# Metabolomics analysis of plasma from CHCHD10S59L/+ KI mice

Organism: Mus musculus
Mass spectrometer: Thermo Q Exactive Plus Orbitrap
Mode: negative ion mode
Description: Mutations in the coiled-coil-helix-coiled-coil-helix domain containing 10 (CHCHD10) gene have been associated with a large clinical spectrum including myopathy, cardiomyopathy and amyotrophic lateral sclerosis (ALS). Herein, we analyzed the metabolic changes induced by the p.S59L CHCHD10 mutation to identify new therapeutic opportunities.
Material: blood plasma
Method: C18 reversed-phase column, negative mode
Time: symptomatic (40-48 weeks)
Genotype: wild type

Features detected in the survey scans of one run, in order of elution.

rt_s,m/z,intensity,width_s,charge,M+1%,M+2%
536,240.085,2.0e5,4,-,-,-
536,285.146,1.7e5,4,-,-,-
536,100.932,2.1e5,1,-,-,-
537,243.124,2.3e5,5,1,22,-
537,201.076,1.9e5,7,-,-,-
537,299.114,1.6e5,7,-,-,-
539,199.097,2.7e5,5,1,12,-
539,252.086,2.7e5,4,-,-,-
539,205.087,1.9e5,3,-,-,-
539,140.107,1.7e5,3,-,-,-
539,229.108,7.9e5,5,-,-,-
539,313.152,1.7e5,3,-,-,-
540,217.108,5.7e5,4,1,11,-
540,326.123,1.7e5,7,-,-,-
540,118.926,3.3e5,5,-,-,-
540,202.108,6.3e5,4,1,10,-
541,158.090,2.7e5,6,-,-,-
541,228.124,2.8e5,4,-,-,-
541,325.156,1.9e5,3,-,-,-
541,226.108,7.9e5,6,1,16,-
541,225.074,3.0e5,5,-,-,-
542,250.988,3.8e5,3,-,-,-
542,118.926,3.2e5,2,-,-,-
542,318.975,1.8e5,3,-,-,-
542,220.955,5.6e5,3,-,-,-
542,103.919,4.7e5,20,-,-,-
542,242.140,1.1e6,3,1,13,-
542,189.016,8.3e5,4,1,8,-
542,249.958,2.9e5,3,-,-,-
544,843.402,5.1e5,3,1,41,12
544,115.075,3.9e5,15,-,-,-
544,272.151,3.2e5,3,1,15,-
544,257.094,6.0e5,3,1,21,-
545,130.065,3.5e5,4,-,-,-
545,240.028,7.3e5,3,-,-,-
545,218.046,6.9e5,3,1,14,-
545,144.045,2.8e5,4,-,-,-
545,255.088,1.6e5,5,-,-,-
546,118.926,3.1e5,1,-,-,-
546,239.054,2.3e5,4,1,15,-
546,127.075,9.7e5,4,1,6,-
546,259.014,2.5e5,6,-,-,-
547,151.039,8.5e5,3,1,9,-
547,118.926,3.0e5,2,-,-,-
547,254.140,2.6e5,3,-,-,-
548,194.045,5.7e5,4,1,10,-
548,383.220,3.0e5,3,1,23,-
548,281.115,2.1e5,3,-,-,-
548,373.191,1.6e5,3,1,30,-
548,240.124,2.2e5,4,-,-,-
548,231.124,2.1e5,5,-,-,-
548,159.102,4.3e5,5,-,-,-
548,286.070,2.0e5,4,-,-,-
548,145.086,1.9e5,4,-,-,-
549,230.140,1.7e5,4,-,-,-
549,373.178,4.4e5,3,1,31,11
549,261.135,2.2e5,4,-,-,-
549,118.926,3.2e5,3,-,-,-
549,241.120,2.2e5,4,-,-,-
549,252.053,2.0e5,4,1,20,-
549,219.077,1.8e5,3,-,-,-
550,419.170,5.0e5,6,1,18,-
550,347.136,9.0e5,4,1,15,4
550,369.117,1.9e5,4,-,-,-
551,198.113,1.1e6,3,1,11,-
551,266.101,1.7e5,3,-,-,-
551,371.219,3.6e5,6,1,26,-
552,160.076,2.4e5,4,-,-,-
552,212.129,2.4e5,4,1,15,-
552,398.230,1.8e5,3,-,-,-
552,272.055,5.3e5,3,-,-,-
552,283.167,4.4e5,3,-,-,-
552,465.309,2.4e5,3,1,35,-
553,236.093,4.9e5,4,1,17,-
553,310.167,6.3e5,3,1,18,-
553,210.150,3.8e5,3,-,-,-
554,322.128,3.1e5,3,1,12,-
554,183.066,2.6e5,4,-,-,-
555,201.113,5.8e5,4,1,13,-
555,229.108,5.2e5,4,1,13,-
555,357.204,3.2e5,7,-,-,-
556,198.150,6.8e5,3,1,12,-
556,223.098,2.5e5,3,-,-,-
556,310.128,2.4e5,3,-,-,-
556,242.140,1.1e6,4,1,15,-
556,279.086,1.8e5,4,-,-,-
556,257.103,9.0e5,4,-,-,-
556,389.136,2.1e5,3,1,19,-
556,844.387,2.1e5,2,-,-,-
556,190.050,1.6e5,3,-,-,-
557,421.163,3.3e5,3,1,21,-
557,244.119,2.0e5,4,-,-,-
557,169.086,1.9e5,6,-,-,-
557,203.002,1.8e5,7,-,-,-
557,183.004,1.7e5,4,-,-,-
557,493.207,9.2e5,4,1,30,31
557,227.092,9.9e5,4,1,11,-
558,114.933,5.8e5,32,-,-,-
558,229.119,4.1e5,4,-,-,-
558,118.926,3.2e5,1,-,-,-
558,251.102,2.7e5,4,1,15,-
558,179.034,1.8e5,8,-,-,-
559,245.103,5.1e5,4,1,15,-
559,261.135,4.4e5,7,1,13,-
559,355.225,2.1e5,3,1,19,-
559,307.134,1.8e5,3,-,-,-
559,349.130,3.6e5,3,1,21,-
560,560.291,2.2e5,4,1,28,-
560,233.140,1.7e5,3,-,-,-
561,387.121,1.6e5,2,1,23,-
561,192.928,2.1e5,60,-,-,-
561,263.091,8.7e5,4,1,15,-
561,118.926,3.1e5,2,-,-,-
561,198.113,1.8e5,3,-,-,-
562,331.078,1.9e5,4,1,25,-
563,417.120,1.0e6,3,1,24,5
563,130.086,2.3e5,17,-,-,-
563,308.112,5.6e5,3,1,15,-
563,254.067,3.8e5,3,1,13,-
563,353.209,3.3e5,3,1,22,-
564,298.130,2.2e5,5,1,19,-
564,256.156,1.7e5,7,-,-,-
564,158.978,4.3e5,33,-,-,-
564,389.173,3.2e5,3,1,26,-
564,612.332,2.2e5,3,2,63,-
564,239.090,3.0e5,6,-,-,-
564,197.093,2.4e5,3,-,-,-
565,252.124,3.8e5,3,1,14,-
565,306.102,5.6e5,5,-,-,-
566,171.102,4.4e5,3,1,13,-
566,325.089,2.1e5,2,-,-,-
566,103.919,4.1e5,21,-,-,-
566,118.926,2.9e5,2,-,-,-
567,283.119,7.0e5,4,-,-,-
567,274.167,2.5e5,4,1,17,-
567,357.204,2.3e5,4,-,-,-
567,369.204,2.2e5,3,1,31,-
567,285.182,6.3e5,3,1,14,-
567,185.081,3.4e5,8,1,14,-
567,259.119,2.4e5,6,-,-,-
567,233.139,2.0e5,4,-,-,-
567,196.098,1.9e5,3,-,-,-
567,222.111,1.7e5,4,-,-,-
567,401.230,7.3e5,6,-,-,-
567,117.918,5.5e5,33,-,-,-
567,336.105,3.3e5,3,1,20,-
567,211.097,2.8e5,19,-,-,-
567,433.256,2.6e5,4,1,25,-
567,296.151,1.8e5,8,-,-,-
567,300.055,1.7e5,2,-,-,-
568,373.177,8.3e5,3,1,24,-
568,322.128,6.7e5,3,1,15,-
568,343.141,2.0e5,4,-,-,-
568,219.077,1.8e5,3,-,-,-
568,229.108,3.4e5,4,1,20,-
568,118.926,2.9e5,2,-,-,-
568,130.065,1.9e5,3,-,-,-
568,268.156,1.1e6,3,1,13,-
569,365.086,7.4e5,3,1,15,-
569,184.915,2.1e5,47,-,-,-
569,412.188,1.7e5,3,1,27,-
569,231.087,4.3e5,5,1,15,-
570,200.092,4.3e5,10,-,-,-
570,230.082,3.6e5,4,-,-,-
570,156.102,3.1e5,10,-,-,-
570,118.926,3.2e5,4,-,-,-
570,373.235,5.6e5,4,1,20,-
571,213.964,8.1e5,16,-,-,-
571,221.082,4.3e5,4,1,15,-
571,329.123,3.9e5,4,1,16,-
571,317.115,1.8e5,3,-,-,-
572,324.182,4.3e5,3,1,22,-
572,113.988,2.7e5,60,-,-,-
572,299.162,8.1e5,4,1,16,-
572,173.926,2.3e5,38,-,-,-
572,207.043,1.8e5,4,-,-,-
573,248.961,7.2e5,37,-,-,-
573,102.956,5.1e5,47,-,-,-
573,152.034,2.2e5,3,-,-,-
573,180.972,5.8e5,44,-,-,-
573,146.960,4.9e5,59,-,-,-
573,375.206,5.5e5,3,1,23,33
573,306.060,2.5e5,3,-,-,-
574,471.181,6.1e5,3,1,34,-
574,168.102,2.5e5,4,-,-,-
574,257.101,1.1e6,3,1,12,-
574,571.234,6.9e5,3,1,27,-
574,453.223,2.0e5,3,-,-,-
574,325.088,1.8e5,4,-,-,-
574,612.824,1.7e5,3,2,62,-
574,311.112,2.7e5,4,-,-,-
575,159.102,7.5e5,3,1,9,-
575,157.086,3.0e5,4,-,-,-
575,92.025,2.0e5,3,-,-,-
575,118.926,3.1e5,2,-,-,-
575,484.984,2.1e5,4,1,21,-
575,428.943,2.0e5,5,-,-,-
575,110.975,3.0e5,6,-,-,-
575,434.960,2.2e5,4,-,-,-
576,366.972,4.0e5,5,-,-,-
576,360.955,3.7e5,6,1,21,-
576,92.025,1.9e5,1,-,-,-
576,288.956,1.8e5,5,-,-,-
576,233.001,9.5e5,6,-,-,-
576,254.067,7.8e5,3,-,-,-
576,225.113,2.6e5,6,-,-,-
576,245.103,2.0e5,5,-,-,-
576,234.077,2.0e5,8,-,-,-
576,117.918,4.1e5,3,-,-,-
577,244.029,3.3e5,13,1,14,-
577,336.143,2.5e5,3,-,-,-
577,75.007,6.9e5,92,-,-,-
577,160.976,4.6e5,46,-,-,-
577,245.140,8.1e5,7,1,15,-
577,207.066,5.7e5,3,1,11,-
577,193.050,4.1e5,4,-,-,-
577,387.251,1.9e5,8,-,-,-
578,143.107,1.1e6,3,1,10,-
578,179.055,6.7e5,2,-,-,-
578,101.023,3.5e5,89,-,-,-
578,118.926,3.2e5,2,-,-,-
578,464.244,2.4e5,3,-,-,-
578,143.034,2.4e5,3,-,-,-
578,387.115,2.3e5,1,-,-,-
578,255.085,5.0e5,3,1,11,-
578,190.928,2.8e5,46,-,-,-
578,373.235,8.7e5,3,1,20,-
578,310.932,5.0e5,38,-,-,-
578,157.011,2.7e5,59,-,-,-
579,144.923,1.1e6,5,-,-,-
579,315.099,3.2e5,3,-,-,-
579,104.953,2.0e5,44,-,-,-
579,316.948,3.8e5,32,-,-,-
579,378.919,2.8e5,34,-,-,-
579,242.944,1.1e6,45,-,-,-
579,317.115,2.9e5,3,1,18,-
580,311.162,3.1e5,5,-,-,-
581,357.204,2.1e5,5,-,-,-
581,213.032,2.0e5,3,-,-,-
581,228.124,1.1e6,6,1,14,-
581,313.177,4.7e5,3,-,-,-
581,253.106,3.0e5,3,-,-,-
581,269.036,1.8e5,5,-,-,-
581,197.082,1.7e5,7,-,-,-
582,197.118,2.3e5,4,-,-,-
582,400.008,2.1e5,6,-,-,-
582,286.130,2.0e5,5,-,-,-
582,332.021,9.9e5,5,1,13,-
582,612.824,8.8e5,2,2,76,-
582,457.166,8.4e5,3,1,32,-
582,361.191,5.1e5,3,-,-,-
582,381.240,4.7e5,6,-,-,-
582,348.998,3.7e5,5,-,-,-
582,123.080,2.8e5,4,-,-,-
582,232.127,2.8e5,3,-,-,-
582,97.065,2.4e5,2,-,-,-
582,153.091,1.9e5,4,-,-,-
582,328.026,1.8e5,5,-,-,-
582,386.029,1.7e5,5,-,-,-
582,428.114,9.8e5,3,1,23,-
582,225.053,9.1e5,4,-,-,-
582,309.005,9.1e5,4,1,14,-
582,324.055,8.0e5,4,1,20,-
582,267.039,5.3e5,6,-,-,-
582,287.023,5.0e5,4,-,-,-
582,289.023,4.0e5,5,-,-,-
582,329.161,3.3e5,4,-,-,-
582,651.236,2.9e5,2,-,-,-
582,375.203,2.1e5,4,-,-,-
582,192.103,2.1e5,3,-,-,-
582,638.202,1.9e5,2,-,-,-
582,239.060,1.8e5,4,-,-,-
582,261.022,1.8e5,5,-,-,-
582,345.055,9.5e5,7,1,19,-
582,169.086,6.2e5,4,-,-,-
582,213.113,3.3e5,5,-,-,-
582,175.097,3.1e5,17,-,-,-
582,645.219,2.9e5,2,-,-,-
582,256.119,2.6e5,6,-,-,-
582,293.042,2.4e5,6,-,-,-
582,667.202,1.8e5,2,-,-,-
582,254.104,1.7e5,4,-,-,-
582,323.060,1.7e5,5,-,-,-
583,339.038,8.8e5,6,1,18,-
583,160.040,8.3e5,4,-,-,-
583,318.041,6.0e5,5,-,-,-
583,292.117,2.8e5,4,-,-,-
583,454.239,2.4e5,3,-,-,-
583,503.120,2.1e5,3,-,-,-
583,451.105,2.0e5,3,-,-,-
583,245.056,3.0e5,4,-,-,-
583,141.091,2.1e5,3,-,-,-
583,128.949,2.0e5,6,-,-,-
583,496.102,2.3e5,2,-,-,-
583,431.122,2.0e5,3,-,-,-
583,291.019,1.7e5,3,-,-,-
583,304.026,2.7e5,5,-,-,-
583,255.073,2.6e5,5,-,-,-
583,509.136,1.8e5,3,-,-,-
584,189.104,5.0e5,5,-,-,-
584,361.151,3.4e5,5,-,-,-
584,413.042,2.8e5,6,-,-,-
584,407.025,3.9e5,6,-,-,-
584,295.167,2.9e5,3,-,-,-
584,261.008,1.0e6,5,1,12,-
584,117.918,5.1e5,7,-,-,-
584,318.204,3.1e5,4,-,-,-
585,107.049,4.0e5,2,-,-,-
585,343.188,3.0e5,10,-,-,-
585,269.140,2.3e5,7,-,-,-
585,118.926,4.0e5,10,-,-,-
585,282.171,2.7e5,3,-,-,-
585,212.002,1.7e5,9,-,-,-
586,144.922,9.6e5,5,-,-,-
586,179.034,4.2e5,4,-,-,-
586,258.135,3.7e5,4,1,16,-
586,324.150,2.1e5,2,-,-,-
586,107.049,3.7e5,2,-,-,-
587,189.002,7.7e5,6,1,8,-
587,254.995,5.5e5,6,1,14,-
587,99.925,1.1e6,2,-,-,-
587,353.209,2.3e5,3,-,-,-
587,107.049,3.9e5,2,-,-,-
587,299.162,3.8e5,9,-,-,-
587,109.028,3.3e5,15,-,-,-
587,271.130,2.6e5,11,1,20,-
587,215.129,1.8e5,5,-,-,-
588,145.050,9.0e5,53,-,-,-
588,213.074,4.0e5,8,-,-,-
588,226.145,3.4e5,3,1,19,-
588,165.978,2.5e5,21,-,-,-
588,357.240,2.1e5,4,1,26,-
588,154.022,4.9e5,13,-,-,-
588,255.124,9.7e5,4,-,-,-
588,144.923,9.7e5,4,-,-,-
588,277.106,1.7e5,5,-,-,-
589,271.117,6.1e5,4,-,-,-
589,162.055,5.1e5,4,1,12,-
589,301.061,2.7e5,5,-,-,-
589,259.119,7.3e5,4,1,17,-
589,203.128,7.0e5,4,1,11,-
589,104.953,2.0e5,4,-,-,-
589,307.078,3.6e5,4,1,14,-
589,339.104,2.2e5,4,-,-,-
589,417.131,2.7e5,3,1,20,-
589,135.008,2.0e5,9,-,-,-
590,295.167,3.5e5,3,1,21,-
590,280.117,3.0e5,3,-,-,-
590,177.956,2.1e5,50,-,-,-
590,373.190,3.0e5,3,-,-,-
590,525.228,2.5e5,2,1,28,-
590,469.165,8.8e5,3,1,31,4
591,152.034,2.6e5,4,-,-,-
592,265.106,7.6e5,4,1,13,-
592,336.144,5.7e5,3,1,16,-
592,460.213,2.8e5,3,1,20,-
592,167.107,2.3e5,3,-,-,-
592,183.102,1.9e5,4,-,-,-
592,427.155,1.8e5,3,1,33,-
592,194.045,3.9e5,3,-,-,-
592,118.926,3.8e5,2,-,-,-
592,252.070,2.6e5,3,-,-,-
592,331.180,2.3e5,3,1,20,38
592,211.097,9.4e5,4,1,13,-
592,177.055,1.6e5,3,-,-,-
593,359.126,8.7e5,3,1,20,-
593,372.193,2.4e5,3,-,-,-
593,494.192,1.8e5,3,-,-,-
593,146.960,5.2e5,29,-,-,-
593,173.118,6.0e5,4,1,12,-
593,256.127,1.7e5,6,-,-,-
594,253.051,3.7e5,3,-,-,-
594,239.903,1.7e5,34,-,-,-
594,377.222,4.7e5,3,1,24,32
594,460.319,1.8e5,3,1,34,-
595,185.027,1.1e6,7,1,10,-
595,178.050,7.3e5,3,-,-,-
595,473.197,6.6e5,4,1,36,9
595,419.277,2.7e5,4,1,24,-
595,134.060,9.6e5,3,1,11,-
595,200.129,1.8e5,5,-,-,-
595,415.246,5.4e5,5,1,24,-
595,227.129,3.6e5,5,1,15,-
595,118.926,3.2e5,2,-,-,-
595,308.112,5.4e5,5,1,15,-
595,325.156,3.4e5,3,1,30,-
596,241.128,6.6e5,5,-,-,-
596,297.135,4.1e5,4,1,17,-
596,189.113,2.8e5,16,-,-,-
597,215.092,3.7e5,7,1,13,-
597,118.926,3.3e5,2,-,-,-
597,296.149,2.5e5,4,-,-,-
598,443.289,2.7e5,12,1,29,-
598,255.114,8.9e5,3,1,19,-
598,299.198,6.2e5,4,1,19,-
598,280.117,4.1e5,3,1,18,-
598,331.131,3.7e5,4,-,-,-
598,153.055,3.6e5,3,-,-,-
598,168.139,2.9e5,3,-,-,-
598,399.251,1.9e5,3,-,-,-
